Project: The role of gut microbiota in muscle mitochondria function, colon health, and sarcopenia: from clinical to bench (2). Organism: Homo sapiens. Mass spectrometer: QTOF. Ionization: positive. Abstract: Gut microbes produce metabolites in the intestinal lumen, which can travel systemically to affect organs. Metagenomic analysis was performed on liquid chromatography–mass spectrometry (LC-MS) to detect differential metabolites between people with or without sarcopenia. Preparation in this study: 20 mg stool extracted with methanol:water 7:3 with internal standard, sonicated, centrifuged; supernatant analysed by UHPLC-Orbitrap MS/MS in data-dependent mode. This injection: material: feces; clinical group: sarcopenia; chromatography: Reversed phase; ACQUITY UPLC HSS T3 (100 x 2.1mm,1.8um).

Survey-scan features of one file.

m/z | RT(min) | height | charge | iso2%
289.211 | 2.26 | 4.4e2 | - | -
143.119 | 2.26 | 4.2e2 | - | -
302.136 | 2.26 | 3.5e2 | - | -
294.134 | 2.26 | 3.2e2 | - | -
252.122 | 2.26 | 3.0e2 | - | -
270.134 | 2.27 | 7.1e2 | - | -
190.050 | 2.27 | 6.3e2 | - | -
321.106 | 2.27 | 4.8e2 | - | -
288.123 | 2.27 | 4.8e2 | - | -
393.171 | 2.27 | 4.1e2 | - | -
356.172 | 2.27 | 2.5e2 | - | -
322.129 | 2.27 | 2.4e2 | - | -
187.144 | 2.28 | 1.1e3 | - | -
304.166 | 2.28 | 7.1e2 | - | -
206.044 | 2.28 | 4.5e2 | - | -
111.984 | 2.28 | 4.3e2 | - | -
329.152 | 2.28 | 4.0e2 | - | -
297.144 | 2.28 | 3.4e2 | - | -
116.071 | 2.29 | 9.4e2 | - | -
246.113 | 2.29 | 5.7e2 | - | -
282.180 | 2.29 | 5.0e2 | - | -
222.114 | 2.29 | 4.5e2 | - | -
336.191 | 2.29 | 4.3e2 | - | -
200.091 | 2.29 | 4.2e2 | - | -
457.131 | 2.29 | 2.7e2 | - | -
142.087 | 2.29 | 2.7e2 | - | -
259.177 | 2.30 | 6.1e2 | - | -
167.056 | 2.30 | 4.8e2 | - | -
182.080 | 2.30 | 4.2e2 | - | -
333.181 | 2.30 | 3.6e2 | - | -
263.102 | 2.30 | 2.9e2 | - | -
202.104 | 2.30 | 2.5e2 | - | -
170.081 | 2.31 | 1.0e3 | - | -
253.128 | 2.31 | 8.4e2 | - | -
186.113 | 2.31 | 4.5e2 | - | -
267.133 | 2.31 | 3.6e2 | - | -
301.176 | 2.31 | 3.3e2 | - | -
291.085 | 2.31 | 3.0e2 | - | -
328.139 | 2.31 | 2.8e2 | - | -
278.063 | 2.31 | 8.1e2 | - | -
